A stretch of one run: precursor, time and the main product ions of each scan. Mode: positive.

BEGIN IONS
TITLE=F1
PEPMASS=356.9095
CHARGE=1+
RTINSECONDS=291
89.0601 1
90.9772 100
133.0856 1
177.1121 1
220.9346 78
288.9219 28
311.3782 2
353.9979 1
END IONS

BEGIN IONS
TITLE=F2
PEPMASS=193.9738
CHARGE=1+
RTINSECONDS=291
111.9686 49
129.9794 16
130.0168 61
135.0441 100
141.9704 29
148.0277 15
152.9476 41
153.0279 20
153.0403 19
170.9579 54
170.9732 32
END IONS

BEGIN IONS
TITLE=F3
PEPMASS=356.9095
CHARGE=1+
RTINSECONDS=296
89.0600 2
90.9772 100
220.9345 84
252.7203 1
270.0846 1
288.9217 36
END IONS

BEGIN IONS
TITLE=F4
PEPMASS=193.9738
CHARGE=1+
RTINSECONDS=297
85.9053 11
85.9855 11
88.9552 14
111.9691 75
117.8404 12
129.9793 17
130.0172 56
135.0442 100
135.0529 13
141.9704 29
148.0271 21
149.0605 16
152.9479 69
153.0410 28
170.9584 70
170.9736 49
171.0378 24
END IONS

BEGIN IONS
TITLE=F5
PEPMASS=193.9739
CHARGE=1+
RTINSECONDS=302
98.0600 14
102.0224 11
111.9689 56
112.0061 12
129.9796 22
130.0167 59
135.0442 100
135.0535 15
141.9704 29
142.9778 18
148.0271 17
148.1105 11
152.9472 58
153.0263 11
153.0410 36
170.9581 79
170.9730 34
END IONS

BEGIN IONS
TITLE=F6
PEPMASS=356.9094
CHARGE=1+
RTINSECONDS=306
90.9772 100
177.8121 1
220.9025 1
220.9346 77
288.9217 36
END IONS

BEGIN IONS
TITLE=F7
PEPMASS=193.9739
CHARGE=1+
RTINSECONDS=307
111.9687 51
124.0409 14
130.0166 80
135.0439 100
141.9709 20
152.9472 56
153.0408 16
170.9576 72
170.9730 34
171.0382 27
END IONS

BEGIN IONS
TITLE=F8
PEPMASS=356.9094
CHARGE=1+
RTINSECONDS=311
89.0603 1
90.9772 100
91.9213 1
160.1136 1
189.9782 1
220.9346 84
262.3222 1
288.9220 34
END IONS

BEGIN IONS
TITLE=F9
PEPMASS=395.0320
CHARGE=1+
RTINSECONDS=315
91.9246 5
102.9206 4
349.0288 6
352.0164 6
367.0379 79
370.0240 10
385.0490 100
395.0316 7
END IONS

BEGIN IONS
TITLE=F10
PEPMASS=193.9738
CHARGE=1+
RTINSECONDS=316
82.9337 14
111.9690 63
112.0063 15
130.0171 91
135.0439 100
141.9706 42
148.0264 13
152.9475 64
153.0412 46
166.0855 14
170.9580 84
170.9731 43
END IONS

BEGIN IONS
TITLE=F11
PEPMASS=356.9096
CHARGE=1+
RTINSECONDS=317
80.0203 1
89.0599 2
90.9772 100
112.0202 1
220.9346 89
243.8950 1
288.9221 39
295.0692 1
END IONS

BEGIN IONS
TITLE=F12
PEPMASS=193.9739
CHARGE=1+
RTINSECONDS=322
82.9339 17
100.9452 13
102.0222 17
111.9688 61
129.9788 20
130.0171 66
135.0440 100
141.9707 34
142.9783 15
143.9763 13
148.0268 13
152.9473 45
153.0282 23
153.0413 29
154.0238 14
170.9579 86
170.9732 39
171.0381 16
END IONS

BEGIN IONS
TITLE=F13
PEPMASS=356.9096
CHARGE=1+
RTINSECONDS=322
90.9772 100
133.0860 1
220.9346 78
288.9220 32
298.0695 1
END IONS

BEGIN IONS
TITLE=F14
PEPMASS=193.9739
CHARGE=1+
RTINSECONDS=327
111.9688 53
112.0061 15
129.9792 30
130.0171 75
135.0441 100
141.9704 20
142.9781 17
152.9476 56
153.0409 44
170.9579 69
170.9730 56
END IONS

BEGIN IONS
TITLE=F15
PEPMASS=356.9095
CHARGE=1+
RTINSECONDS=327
90.9772 100
220.9027 1
220.9346 92
288.9220 44
END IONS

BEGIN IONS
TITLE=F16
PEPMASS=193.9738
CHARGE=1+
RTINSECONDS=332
111.9684 38
129.9794 34
130.0168 77
135.0442 100
141.9708 40
152.9473 42
153.0280 25
153.0407 34
170.9581 90
170.9733 60
171.0372 23
END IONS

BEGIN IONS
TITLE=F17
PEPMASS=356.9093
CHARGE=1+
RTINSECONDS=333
89.0608 1
90.9772 100
220.9346 79
288.9218 37
END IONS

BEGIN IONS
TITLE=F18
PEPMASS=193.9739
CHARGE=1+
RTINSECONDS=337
102.0230 18
111.9688 62
125.9644 17
127.0978 15
129.9798 23
130.0166 78
135.0443 100
141.9711 26
152.9481 52
153.0410 24
170.9583 77
170.9736 43
171.0379 16
END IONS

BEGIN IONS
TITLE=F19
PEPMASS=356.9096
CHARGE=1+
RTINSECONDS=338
89.0604 2
90.9772 100
104.0046 1
220.9346 90
288.9220 42
291.3273 1
311.3793 2
END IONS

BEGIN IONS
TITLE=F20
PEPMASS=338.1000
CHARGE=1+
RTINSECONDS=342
84.9602 2
90.9764 2
158.9280 2
214.9179 2
232.9282 11
250.9394 6
320.0897 17
338.1000 100
END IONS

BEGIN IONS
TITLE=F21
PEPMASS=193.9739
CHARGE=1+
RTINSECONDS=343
95.9664 13
111.9689 57
112.0064 13
130.0173 83
135.0440 100
141.9709 39
146.0094 13
148.0280 16
152.9474 66
153.0284 19
153.0411 35
153.0532 17
156.9597 13
170.9583 85
170.9740 45
END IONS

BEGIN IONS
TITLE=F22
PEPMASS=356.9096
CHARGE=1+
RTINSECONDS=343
83.8807 1
90.9772 100
133.0857 2
137.9065 1
220.9346 92
288.9221 34
298.0703 2
320.9925 1
END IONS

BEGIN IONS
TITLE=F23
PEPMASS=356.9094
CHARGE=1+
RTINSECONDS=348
90.9772 100
124.0571 1
153.0918 1
220.9345 82
288.9219 37
315.9326 1
END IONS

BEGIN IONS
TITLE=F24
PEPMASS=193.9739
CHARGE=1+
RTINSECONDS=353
98.0608 14
111.9688 36
129.9795 15
130.0169 61
135.0442 100
141.9708 21
152.9473 54
153.0286 12
153.0407 45
170.9580 64
170.9731 37
171.0372 22
END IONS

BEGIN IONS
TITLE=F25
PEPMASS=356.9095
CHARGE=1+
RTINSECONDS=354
90.9772 100
133.0867 1
220.9346 83
288.9217 37
288.9541 2
END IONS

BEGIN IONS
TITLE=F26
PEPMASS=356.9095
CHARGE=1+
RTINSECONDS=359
89.0605 1
90.9156 1
90.9772 100
120.9029 1
220.9347 82
288.9220 39
288.9538 2
END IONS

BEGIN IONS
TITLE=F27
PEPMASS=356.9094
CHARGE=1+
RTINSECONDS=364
89.0600 1
90.9772 100
193.8781 1
220.9347 76
246.8917 1
288.9219 37
END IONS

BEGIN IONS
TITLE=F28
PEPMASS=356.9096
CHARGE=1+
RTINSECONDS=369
89.0603 1
90.9772 100
136.8981 1
220.9347 84
220.9574 2
266.0806 3
284.0923 2
288.9218 34
END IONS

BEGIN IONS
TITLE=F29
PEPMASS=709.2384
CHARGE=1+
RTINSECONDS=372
91.9213 2
97.9918 2
187.7801 2
246.2766 2
312.1227 21
334.1050 30
352.0710 3
352.1156 100
352.1604 4
380.1115 7
600.5934 2
END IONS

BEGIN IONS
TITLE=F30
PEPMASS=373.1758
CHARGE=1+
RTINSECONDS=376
90.9771 1
282.0760 20
300.0866 100
328.1179 14
END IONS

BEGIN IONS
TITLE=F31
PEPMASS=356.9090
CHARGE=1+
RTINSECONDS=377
90.9772 100
164.1065 1
220.9346 73
288.9219 37
END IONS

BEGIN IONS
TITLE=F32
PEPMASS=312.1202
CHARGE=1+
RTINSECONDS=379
106.8516 1
167.1834 1
210.0918 3
212.0538 1
212.0703 7
238.0873 2
240.1021 18
266.0811 54
284.0918 63
288.9274 2
312.1227 100
END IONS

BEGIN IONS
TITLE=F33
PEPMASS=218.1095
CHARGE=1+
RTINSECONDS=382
112.8404 1
128.9507 1
156.1327 1
176.9719 2
194.9827 1
202.0775 2
203.0856 27
211.9323 1
218.1090 100
END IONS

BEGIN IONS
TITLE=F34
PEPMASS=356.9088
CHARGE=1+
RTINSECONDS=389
89.0607 2
90.9772 100
220.9125 2
220.9347 74
288.9218 32
END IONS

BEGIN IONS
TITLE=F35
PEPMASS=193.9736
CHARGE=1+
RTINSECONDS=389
89.9189 14
111.9687 38
112.0065 22
129.9791 34
130.0170 87
135.0441 100
141.9708 14
142.9769 12
148.0277 14
149.0608 12
152.9474 43
153.0413 39
153.0533 11
169.8904 12
170.9580 57
170.9736 35
END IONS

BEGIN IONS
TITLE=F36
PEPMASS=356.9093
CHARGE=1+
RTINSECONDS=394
89.0603 1
90.9772 100
158.9642 2
220.9347 84
246.7348 1
288.9218 38
END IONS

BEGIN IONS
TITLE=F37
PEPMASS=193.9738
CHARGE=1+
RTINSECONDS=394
81.0187 11
102.0222 14
111.9687 40
112.0059 12
129.9791 15
130.0172 62
135.0443 100
141.9704 33
152.9470 52
153.0405 31
154.0239 11
160.1006 12
170.9579 67
170.9731 44
END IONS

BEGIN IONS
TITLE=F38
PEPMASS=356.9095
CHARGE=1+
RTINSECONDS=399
90.9772 100
158.9653 1
220.9345 88
238.9445 2
288.9218 39
288.9540 3
295.3623 1
311.3781 1
329.0836 1
END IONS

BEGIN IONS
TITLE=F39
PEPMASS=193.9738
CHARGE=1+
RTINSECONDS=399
107.0499 14
111.9688 44
129.9788 33
130.0168 71
135.0442 100
141.9707 22
142.9782 13
145.1050 11
148.0277 15
152.9473 40
153.0406 42
170.9577 54
170.9738 41
171.0379 19
184.9999 11
193.9727 12
END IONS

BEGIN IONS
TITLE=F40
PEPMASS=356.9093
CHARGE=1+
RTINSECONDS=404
89.0603 1
90.9772 100
104.0349 1
133.0865 1
187.9603 1
220.9346 79
279.8210 1
284.0930 2
288.9219 38
294.0399 1
329.9920 1
END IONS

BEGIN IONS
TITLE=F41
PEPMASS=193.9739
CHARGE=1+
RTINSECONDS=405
102.0225 11
111.9688 52
129.9791 25
130.0166 65
135.0442 100
141.9708 18
148.0270 22
152.1185 11
152.9469 58
153.0411 50
170.9579 55
170.9732 32
END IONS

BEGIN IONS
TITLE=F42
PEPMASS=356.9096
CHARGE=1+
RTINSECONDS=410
89.0603 1
90.9772 100
154.8835 1
158.9647 1
220.9347 91
237.1599 1
266.0819 3
288.9223 34
336.2723 1
END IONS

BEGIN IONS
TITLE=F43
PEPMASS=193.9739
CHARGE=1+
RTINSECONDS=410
84.0736 11
111.9688 46
124.8591 10
129.9790 17
130.0168 77
135.0442 100
141.9706 27
149.0599 13
152.9475 57
153.0409 46
170.9580 70
170.9733 41
171.0386 15
188.1494 13
END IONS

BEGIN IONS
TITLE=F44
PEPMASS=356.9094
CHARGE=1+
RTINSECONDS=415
89.0599 1
90.9772 100
158.9638 1
220.9346 86
288.9221 36
END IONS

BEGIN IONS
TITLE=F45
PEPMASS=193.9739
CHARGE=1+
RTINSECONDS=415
111.9687 54
112.0060 19
129.9789 24
130.0168 78
135.0442 100
141.9706 15
148.0276 16
152.9475 38
153.0410 39
170.9578 61
170.9731 30
END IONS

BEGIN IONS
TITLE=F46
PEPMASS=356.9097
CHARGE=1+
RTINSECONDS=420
89.0604 1
90.9772 100
148.1220 1
157.0750 1
214.0644 1
215.9526 1
220.9347 87
284.0937 2
288.9219 41
END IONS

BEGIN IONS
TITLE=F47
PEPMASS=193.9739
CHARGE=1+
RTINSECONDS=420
111.9688 49
129.9789 14
130.0170 100
135.0442 95
141.9705 17
148.0274 18
152.9474 55
153.0405 46
170.9577 75
170.9734 46
171.0379 15
END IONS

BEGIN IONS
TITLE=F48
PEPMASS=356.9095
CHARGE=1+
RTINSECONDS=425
89.0605 2
90.9772 100
220.9347 91
266.0809 3
288.9223 38
END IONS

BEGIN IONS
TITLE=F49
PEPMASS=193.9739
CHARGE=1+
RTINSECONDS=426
111.9686 35
112.0059 8
113.1023 9
129.9796 11
130.0170 41
135.0443 100
141.9706 23
142.9778 12
152.9472 26
153.0410 43
153.0532 11
170.9580 50
170.9733 27
END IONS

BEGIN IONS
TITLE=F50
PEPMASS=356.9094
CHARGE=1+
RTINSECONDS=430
89.0605 2
90.9772 100
158.9647 1
220.9127 3
220.9346 85
238.9476 1
266.0827 2
288.9218 37
END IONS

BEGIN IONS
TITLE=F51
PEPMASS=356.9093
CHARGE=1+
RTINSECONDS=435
78.9799 1
89.0605 2
90.9772 100
91.9203 1
91.9251 2
220.9347 75
266.0810 3
288.9220 40
END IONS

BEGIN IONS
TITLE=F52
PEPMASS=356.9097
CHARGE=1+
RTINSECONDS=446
89.0604 2
90.9772 100
100.9663 1
133.0855 2
158.9648 2
220.9346 88
266.0810 1
288.9218 39
288.9542 2
END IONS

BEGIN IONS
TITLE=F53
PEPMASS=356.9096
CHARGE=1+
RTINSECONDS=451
89.0603 2
90.9772 100
110.1223 1
182.1322 1
220.9346 82
266.0838 1
280.9665 1
284.0926 1
288.9219 37
300.2147 1
311.3654 1
342.3325 1
END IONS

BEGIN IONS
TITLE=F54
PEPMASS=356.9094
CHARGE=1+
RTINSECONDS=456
83.9048 1
90.9772 100
158.9643 1
220.9345 82
266.0796 2
288.9220 35
END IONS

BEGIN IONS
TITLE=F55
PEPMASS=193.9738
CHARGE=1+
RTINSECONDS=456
102.0226 12
111.9688 35
128.0454 12
129.9789 14
130.0168 82
135.0443 100
141.9711 19
148.0276 16
149.0596 14
152.9474 44
153.0411 43
170.9581 54
170.9737 31
END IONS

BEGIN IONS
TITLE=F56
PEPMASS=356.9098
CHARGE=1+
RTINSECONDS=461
90.9772 100
220.9126 3
220.9347 80
266.0818 3
288.9220 40
END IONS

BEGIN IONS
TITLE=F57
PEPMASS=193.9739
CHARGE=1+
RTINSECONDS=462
105.1295 13
111.9688 75
112.0067 21
129.9792 18
130.0170 91
135.0445 100
141.9705 35
148.0273 20
152.9472 37
153.0415 64
170.9578 67
170.9732 46
171.0389 14
175.0200 13
END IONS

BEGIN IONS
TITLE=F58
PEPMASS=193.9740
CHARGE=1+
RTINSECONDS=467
82.9342 11
102.0222 13
107.0500 13
108.9612 15
111.9689 38
129.9790 26
130.0164 68
135.0443 100
141.9713 22
148.0280 16
152.9476 38
153.0408 56
154.0250 15
170.9579 59
170.9731 35
171.0376 14
END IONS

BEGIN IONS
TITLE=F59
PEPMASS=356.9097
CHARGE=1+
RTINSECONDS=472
77.0588 1
90.9772 100
107.0413 1
121.0865 1
158.9643 1
220.9346 86
266.0822 2
284.0929 2
288.9217 39
332.7506 1
END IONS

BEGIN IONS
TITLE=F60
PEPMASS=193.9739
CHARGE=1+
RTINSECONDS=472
107.0490 12
111.9689 50
129.9797 23
130.0168 84
135.0445 100
141.9707 20
142.9783 18
152.9474 45
153.0407 45
170.9581 57
170.9729 29
END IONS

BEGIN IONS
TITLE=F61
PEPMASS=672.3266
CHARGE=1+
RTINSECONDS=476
268.0967 100
286.1073 31
314.1386 37
END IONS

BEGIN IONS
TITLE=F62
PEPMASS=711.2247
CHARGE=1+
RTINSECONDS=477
298.0749 3
316.0854 16
328.0855 3
334.0961 4
342.0643 1
346.0963 2
360.0752 3
370.0596 7
388.0700 2
398.0911 100
416.1014 24
439.1177 3
711.2215 3
END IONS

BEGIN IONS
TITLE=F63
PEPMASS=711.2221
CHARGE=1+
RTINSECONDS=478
298.0749 3
316.0856 15
328.0856 3
334.0962 4
342.0646 1
346.0960 2
360.0752 3
370.0597 7
388.0705 2
398.0912 100
416.1016 25
439.1177 3
711.2222 3
END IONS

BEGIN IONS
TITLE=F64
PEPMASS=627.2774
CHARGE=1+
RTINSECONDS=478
184.1119 3
212.1072 3
268.0967 100
286.1073 37
313.1305 4
314.1375 15
END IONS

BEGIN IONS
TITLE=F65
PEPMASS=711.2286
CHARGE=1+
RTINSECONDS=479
298.0748 3
316.0857 15
328.0862 3
334.0963 4
346.0966 2
360.0756 2
370.0599 6
388.0705 2
398.0914 100
416.1018 26
439.1180 3
711.2233 3
END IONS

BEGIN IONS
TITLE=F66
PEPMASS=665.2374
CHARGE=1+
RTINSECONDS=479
308.0879 2
334.1049 3
336.1207 100
352.0953 17
352.1157 23
END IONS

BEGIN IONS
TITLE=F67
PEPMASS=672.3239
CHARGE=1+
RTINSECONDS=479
268.0968 100
286.1074 32
314.1387 38
END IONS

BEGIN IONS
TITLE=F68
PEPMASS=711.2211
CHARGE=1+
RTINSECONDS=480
298.0750 3
316.0856 14
328.0862 2
334.0960 5
342.0649 1
346.0967 2
360.0752 2
370.0602 7
388.0709 2
398.0913 100
416.1017 27
439.1174 3
711.2220 4
END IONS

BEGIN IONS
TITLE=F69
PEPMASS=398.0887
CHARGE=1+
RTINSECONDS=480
90.9772 3
91.9233 3
220.9351 5
268.0992 2
276.0918 3
288.9218 2
292.0865 2
298.0748 16
310.0745 2
316.0857 56
328.0859 7
334.0963 17
342.0645 4
346.0987 5
360.0745 5
370.0601 12
388.0700 4
398.0913 100
END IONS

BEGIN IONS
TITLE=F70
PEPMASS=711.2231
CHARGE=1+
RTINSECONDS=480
298.0751 2
316.0858 15
328.0857 2
334.0970 4
346.0960 3
360.0753 3
370.0596 7
388.0687 2
398.0913 100
416.1017 25
439.1207 3
711.2223 3
END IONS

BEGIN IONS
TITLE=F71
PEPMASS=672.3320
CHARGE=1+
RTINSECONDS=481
268.0970 100
286.1075 32
314.1388 40
END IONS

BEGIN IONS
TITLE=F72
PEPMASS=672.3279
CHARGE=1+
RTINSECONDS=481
268.0969 100
286.1075 31
314.1387 41
END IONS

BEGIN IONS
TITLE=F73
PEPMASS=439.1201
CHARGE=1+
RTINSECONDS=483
276.0906 2
292.0862 1
298.0746 6
316.0858 31
328.0852 4
334.0959 9
342.0647 3
346.0947 4
360.0754 3
370.0606 8
378.0868 1
388.0701 3
398.0913 100
416.1014 27
439.1174 2
END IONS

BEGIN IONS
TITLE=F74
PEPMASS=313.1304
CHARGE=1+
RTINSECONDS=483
84.9600 2
192.9109 3
213.1147 4
220.9055 2
240.1019 8
241.1096 23
248.9004 7
257.1047 3
266.0814 4
266.9117 5
267.0845 22
268.0969 11
284.0918 6
285.0964 56
285.1317 2
286.1086 3
298.1060 3
313.1307 100
END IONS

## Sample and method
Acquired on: Q Exactive
Preparation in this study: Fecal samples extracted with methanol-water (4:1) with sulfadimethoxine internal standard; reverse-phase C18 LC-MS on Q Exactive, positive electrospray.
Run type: pooled QC
Method: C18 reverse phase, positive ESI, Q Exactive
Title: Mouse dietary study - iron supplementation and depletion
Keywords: Dietary study, iron, metals
Accession: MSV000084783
